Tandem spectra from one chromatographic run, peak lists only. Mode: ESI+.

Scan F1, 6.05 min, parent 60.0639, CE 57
strong (>30%): 60.0639
weak (<5%): 52.1205

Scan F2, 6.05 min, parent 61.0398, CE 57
strong (>30%): 61.0398
weak (<5%): 57.7746

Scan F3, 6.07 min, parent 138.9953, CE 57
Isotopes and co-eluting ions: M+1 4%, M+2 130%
strong (>30%): 56.9424 68.0551 72.9371 112.1024 113.9637 125.0290

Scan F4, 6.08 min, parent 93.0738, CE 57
strong (>30%): 52.9382 53.0782 56.0000 59.9497 66.0278 69.9182

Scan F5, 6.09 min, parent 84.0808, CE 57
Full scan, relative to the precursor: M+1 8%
strong (>30%): 56.0498 84.0808

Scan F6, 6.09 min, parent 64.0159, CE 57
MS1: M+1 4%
strong (>30%): 60.0194

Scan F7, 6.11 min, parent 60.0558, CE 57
strong (>30%): 60.0446 60.0559 60.0639

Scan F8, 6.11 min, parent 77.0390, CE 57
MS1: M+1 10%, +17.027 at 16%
strong (>30%): 51.0232 77.0384
medium (5-30%): 50.0153 50.3783 53.0386 54.5120 65.5972

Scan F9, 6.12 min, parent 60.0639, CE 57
strong (>30%): 60.0639
weak (<5%): 58.5282

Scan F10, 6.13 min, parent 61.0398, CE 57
strong (>30%): 61.0398

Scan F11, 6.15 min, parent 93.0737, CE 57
strong (>30%): 70.2828 75.4691 87.8471 93.0737

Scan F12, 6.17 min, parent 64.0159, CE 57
strong (>30%): 52.9386

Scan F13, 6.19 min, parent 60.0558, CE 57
strong (>30%): 60.0555
weak (<5%): 54.4408

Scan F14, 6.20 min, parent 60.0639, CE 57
strong (>30%): 60.0557
medium (5-30%): 60.0446 60.0638

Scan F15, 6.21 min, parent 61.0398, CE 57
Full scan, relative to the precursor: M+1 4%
strong (>30%): 61.0398
weak (<5%): 54.8222

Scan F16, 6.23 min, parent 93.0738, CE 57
strong (>30%): 51.7171 55.7689 64.4033 64.9192 71.3982 87.6396

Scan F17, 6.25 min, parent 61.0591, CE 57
strong (>30%): 61.0398 61.0529 61.0590

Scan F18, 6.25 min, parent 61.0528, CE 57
strong (>30%): 61.0398 61.0529 61.0590

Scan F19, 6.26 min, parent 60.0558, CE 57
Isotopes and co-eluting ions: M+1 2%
strong (>30%): 60.0557

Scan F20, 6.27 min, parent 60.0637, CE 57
strong (>30%): 60.0558

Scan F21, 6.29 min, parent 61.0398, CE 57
strong (>30%): 61.0398
weak (<5%): 53.6108 56.2155 58.6911

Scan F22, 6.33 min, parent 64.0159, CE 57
strong (>30%): 62.9777 63.9466

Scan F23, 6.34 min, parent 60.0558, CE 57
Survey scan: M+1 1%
strong (>30%): 60.0557
medium (5-30%): 60.0637

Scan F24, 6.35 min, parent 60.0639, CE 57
strong (>30%): 60.0557
medium (5-30%): 60.0638

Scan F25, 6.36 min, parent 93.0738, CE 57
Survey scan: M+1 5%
strong (>30%): 56.7031 85.2509

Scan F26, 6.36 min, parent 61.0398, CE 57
strong (>30%): 61.0398
weak (<5%): 53.7109 57.4131 59.2217

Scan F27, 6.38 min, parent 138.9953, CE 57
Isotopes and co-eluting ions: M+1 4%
strong (>30%): 56.9423 68.4789 110.5404 111.6480 124.5547

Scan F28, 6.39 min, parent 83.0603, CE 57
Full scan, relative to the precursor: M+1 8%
strong (>30%): 83.0604
weak (<5%): 75.3114

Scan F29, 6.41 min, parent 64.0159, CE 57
strong (>30%): 50.3145 52.2667 52.7003 53.4715 54.2499 54.5130 56.2225 56.6243 57.5337 61.8711 62.2668 62.3516

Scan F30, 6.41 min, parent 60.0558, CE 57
strong (>30%): 60.0446 60.0555 60.0638

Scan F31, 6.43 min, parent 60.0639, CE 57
strong (>30%): 60.0639
weak (<5%): 52.2937

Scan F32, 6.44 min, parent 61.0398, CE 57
strong (>30%): 61.0398

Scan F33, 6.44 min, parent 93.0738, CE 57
strong (>30%): 66.1355 73.7243 73.7669 89.5854

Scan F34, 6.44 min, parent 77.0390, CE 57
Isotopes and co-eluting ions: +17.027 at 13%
strong (>30%): 51.0231
medium (5-30%): 53.0387 55.4696 77.0387

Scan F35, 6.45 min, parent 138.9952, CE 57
strong (>30%): 53.5143 56.9425 68.6141 85.2660

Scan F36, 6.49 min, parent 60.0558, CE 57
strong (>30%): 60.0555
weak (<5%): 51.0654 54.1296

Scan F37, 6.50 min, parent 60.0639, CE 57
strong (>30%): 60.0638
weak (<5%): 50.8308

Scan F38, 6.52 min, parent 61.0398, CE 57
strong (>30%): 61.0398
weak (<5%): 58.2299

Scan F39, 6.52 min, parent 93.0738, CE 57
strong (>30%): 64.3750 64.6466 72.6857 75.8046 83.8371 85.6441 93.0737

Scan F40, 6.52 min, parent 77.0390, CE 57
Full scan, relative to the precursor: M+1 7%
strong (>30%): 51.0231 77.0386
medium (5-30%): 56.7981

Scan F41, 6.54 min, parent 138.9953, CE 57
strong (>30%): 92.1678 93.5776 113.2410 113.9635 115.1852

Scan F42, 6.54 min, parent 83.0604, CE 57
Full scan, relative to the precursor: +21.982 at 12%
strong (>30%): 83.0603
medium (5-30%): 70.3551

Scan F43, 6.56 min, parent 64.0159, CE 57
strong (>30%): 50.1847 52.0610 52.2014 52.6810 53.4325 54.9617 55.0352 55.3087 56.6166 57.6700 58.5430 58.5670 61.1365 61.9351

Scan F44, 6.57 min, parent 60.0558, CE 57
strong (>30%): 60.0555
weak (<5%): 54.6617

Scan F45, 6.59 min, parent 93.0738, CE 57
strong (>30%): 55.6412 71.1320 84.1528

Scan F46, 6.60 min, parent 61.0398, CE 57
strong (>30%): 61.0398
weak (<5%): 60.4601

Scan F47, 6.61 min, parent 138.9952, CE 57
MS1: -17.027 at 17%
strong (>30%): 72.9372 98.4849

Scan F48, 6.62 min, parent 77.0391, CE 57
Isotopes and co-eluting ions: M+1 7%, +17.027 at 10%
strong (>30%): 51.0233
medium (5-30%): 50.0154 55.9486 56.1672 58.5846 77.0388

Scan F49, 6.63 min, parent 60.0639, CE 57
strong (>30%): 60.0639
weak (<5%): 51.8299 55.8783

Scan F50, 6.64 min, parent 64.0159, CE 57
strong (>30%): 50.0422

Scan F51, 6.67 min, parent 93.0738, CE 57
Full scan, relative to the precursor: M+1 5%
strong (>30%): 51.3641 53.3654

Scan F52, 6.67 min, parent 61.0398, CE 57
strong (>30%): 61.0398
medium (5-30%): 54.1229 55.9869

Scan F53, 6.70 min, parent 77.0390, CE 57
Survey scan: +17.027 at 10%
strong (>30%): 51.0232
medium (5-30%): 50.0153 53.1158 55.1343 57.3178 57.3757 72.3720 77.0385

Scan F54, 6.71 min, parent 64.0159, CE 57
strong (>30%): 57.0100 57.9688 59.1554

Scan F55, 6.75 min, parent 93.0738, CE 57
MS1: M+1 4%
strong (>30%): 50.5575 52.2698 54.5174 54.7117 56.8547 63.5205 68.6900 83.8080

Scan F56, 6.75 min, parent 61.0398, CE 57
strong (>30%): 61.0398
medium (5-30%): 50.2547

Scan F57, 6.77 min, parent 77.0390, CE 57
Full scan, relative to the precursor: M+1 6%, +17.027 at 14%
strong (>30%): 51.0232
medium (5-30%): 50.0153 53.0388 56.2338 67.5084 77.0384

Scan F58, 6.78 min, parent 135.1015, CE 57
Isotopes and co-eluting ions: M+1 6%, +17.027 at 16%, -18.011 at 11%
strong (>30%): 59.3402 63.3464 82.1963 97.5672 111.7303

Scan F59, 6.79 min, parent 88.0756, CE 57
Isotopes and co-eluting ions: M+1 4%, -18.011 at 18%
strong (>30%): 88.0757
medium (5-30%): 70.0652

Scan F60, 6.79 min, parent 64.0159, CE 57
strong (>30%): 55.8324

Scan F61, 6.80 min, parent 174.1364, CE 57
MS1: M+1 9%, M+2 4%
strong (>30%): 128.1309
medium (5-30%): 108.0856 109.0919 127.1247 174.1380

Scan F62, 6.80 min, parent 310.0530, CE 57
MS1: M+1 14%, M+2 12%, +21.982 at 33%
strong (>30%): 72.9370 134.0902 135.0970 136.1050 137.1122 147.0990 148.1058 149.1122 281.0511 282.0582 292.0194 310.0527
medium (5-30%): 56.9425 90.9476

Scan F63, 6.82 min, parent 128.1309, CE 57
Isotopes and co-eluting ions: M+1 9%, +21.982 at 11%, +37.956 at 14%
strong (>30%): 128.1310
medium (5-30%): 99.0743 108.0856 109.0919
weak (<5%): 57.0640 58.0702 96.0857 97.0918 98.0682 99.1073 100.0806 100.1141 109.0697 110.0981

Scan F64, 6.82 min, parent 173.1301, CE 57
strong (>30%): 127.1247
medium (5-30%): 90.9033 107.0794 108.0855 109.0919 126.1184 149.9409 173.1303
weak (<5%): 131.9292

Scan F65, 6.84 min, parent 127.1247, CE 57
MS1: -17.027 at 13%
strong (>30%): 127.1247
medium (5-30%): 96.0856 107.0793 108.0856 109.0920
weak (<5%): 56.0575 57.0640 95.0793 98.0678 99.0743 99.1074 100.1138 108.0634 109.0699

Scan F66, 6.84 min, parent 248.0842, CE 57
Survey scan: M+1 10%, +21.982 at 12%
strong (>30%): 52.8716 66.1609 127.4193 219.0323 226.9678

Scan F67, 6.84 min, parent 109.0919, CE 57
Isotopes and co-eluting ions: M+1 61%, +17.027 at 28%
strong (>30%): 109.0920
medium (5-30%): 57.0639 58.0703 67.9176 81.0640 99.0743

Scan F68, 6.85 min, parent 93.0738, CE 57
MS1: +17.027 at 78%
strong (>30%): 57.2483 59.2671 61.9031 71.0731 75.7973

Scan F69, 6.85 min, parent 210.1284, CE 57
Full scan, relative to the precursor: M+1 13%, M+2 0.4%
strong (>30%): 122.0902 150.0851 192.0957 193.1021
medium (5-30%): 94.0729 95.0796 118.0728 121.0834 123.0963 147.0984 148.1058 149.0793 151.0916 191.0892

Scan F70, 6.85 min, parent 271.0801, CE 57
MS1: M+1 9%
strong (>30%): 271.0804
medium (5-30%): 258.5187

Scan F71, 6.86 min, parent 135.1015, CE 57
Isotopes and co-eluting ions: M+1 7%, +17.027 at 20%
strong (>30%): 51.5255 77.0518

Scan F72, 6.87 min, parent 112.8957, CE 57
strong (>30%): 107.9265 112.8954

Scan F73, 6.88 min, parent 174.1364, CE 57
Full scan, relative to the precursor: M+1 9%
strong (>30%): 128.1310
medium (5-30%): 108.0856 109.0919 127.1248 174.1366
weak (<5%): 110.0983

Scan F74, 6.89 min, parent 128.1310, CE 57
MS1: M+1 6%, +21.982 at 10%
strong (>30%): 128.1310
medium (5-30%): 108.0857 109.0919
weak (<5%): 68.8854 82.0649 96.0858 97.0920 98.0682 99.0743

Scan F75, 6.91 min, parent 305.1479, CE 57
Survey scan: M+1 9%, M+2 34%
strong (>30%): 259.1425
medium (5-30%): 105.9800 114.9805 116.9844 117.9801 147.0063 173.0334 183.0432 185.0337 185.0585 201.0544 257.1269 259.1705 305.1486

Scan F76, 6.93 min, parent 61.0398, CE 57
strong (>30%): 61.0397
medium (5-30%): 55.4607 59.0501

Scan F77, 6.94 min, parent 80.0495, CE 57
strong (>30%): 123.9077 125.1598 126.1227 177.5249 354.0367 1017.0331

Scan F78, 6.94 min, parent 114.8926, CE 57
strong (>30%): 50.7189 61.4826 62.6405 75.7960 84.3800 96.3236 114.8934

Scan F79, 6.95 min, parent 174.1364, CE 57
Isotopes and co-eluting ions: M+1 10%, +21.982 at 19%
strong (>30%): 128.1310
medium (5-30%): 91.9042 108.0858 109.0921 127.1247
weak (<5%): 90.9034

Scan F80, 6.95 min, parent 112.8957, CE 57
strong (>30%): 51.1066 52.3972 112.8957

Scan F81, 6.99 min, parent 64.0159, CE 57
strong (>30%): 50.1874 52.0466 52.9836 53.9097 54.0911 54.1661 54.2322 54.8537 57.1878 57.2206 59.0830 59.8373 61.4008 61.6724

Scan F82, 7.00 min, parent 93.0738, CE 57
strong (>30%): 55.8375 58.2236 70.6024 77.1091 79.1981

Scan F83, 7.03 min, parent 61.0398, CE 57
strong (>30%): 61.0398
medium (5-30%): 50.8520 51.3058 51.9055 52.2432 52.2779 52.3222 52.9031 56.4490 56.6054 56.8989 57.6450 59.1500 59.1584

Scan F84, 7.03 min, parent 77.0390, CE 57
strong (>30%): 50.0153 51.0232 77.0387
medium (5-30%): 51.2041

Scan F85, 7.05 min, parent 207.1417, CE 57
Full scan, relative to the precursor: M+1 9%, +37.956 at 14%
strong (>30%): 85.0284 207.1417
medium (5-30%): 60.0809 148.0685

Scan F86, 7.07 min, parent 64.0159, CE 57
strong (>30%): 50.1581 51.7346 51.8108 51.9577 53.0471 53.4399 56.7040 56.9982 58.0967 58.9099 59.2450 59.2492 60.6887

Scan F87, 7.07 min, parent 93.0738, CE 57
strong (>30%): 52.7055 58.8196 63.8797 80.1318

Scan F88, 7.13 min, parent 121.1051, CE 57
strong (>30%): 121.1051
medium (5-30%): 61.0841 62.0919
weak (<5%): 60.0777

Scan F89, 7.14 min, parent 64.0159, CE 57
strong (>30%): 51.6872

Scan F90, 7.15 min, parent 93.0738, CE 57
strong (>30%): 50.9243 51.9914 64.0712 64.0798 67.0012 67.0562 81.0324

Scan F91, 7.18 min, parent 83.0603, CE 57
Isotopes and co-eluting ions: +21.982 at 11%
strong (>30%): 83.0604
medium (5-30%): 69.6656

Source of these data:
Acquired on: Thermo Q Exactive HF hybrid Orbitrap
Sample: run type: blank
Project: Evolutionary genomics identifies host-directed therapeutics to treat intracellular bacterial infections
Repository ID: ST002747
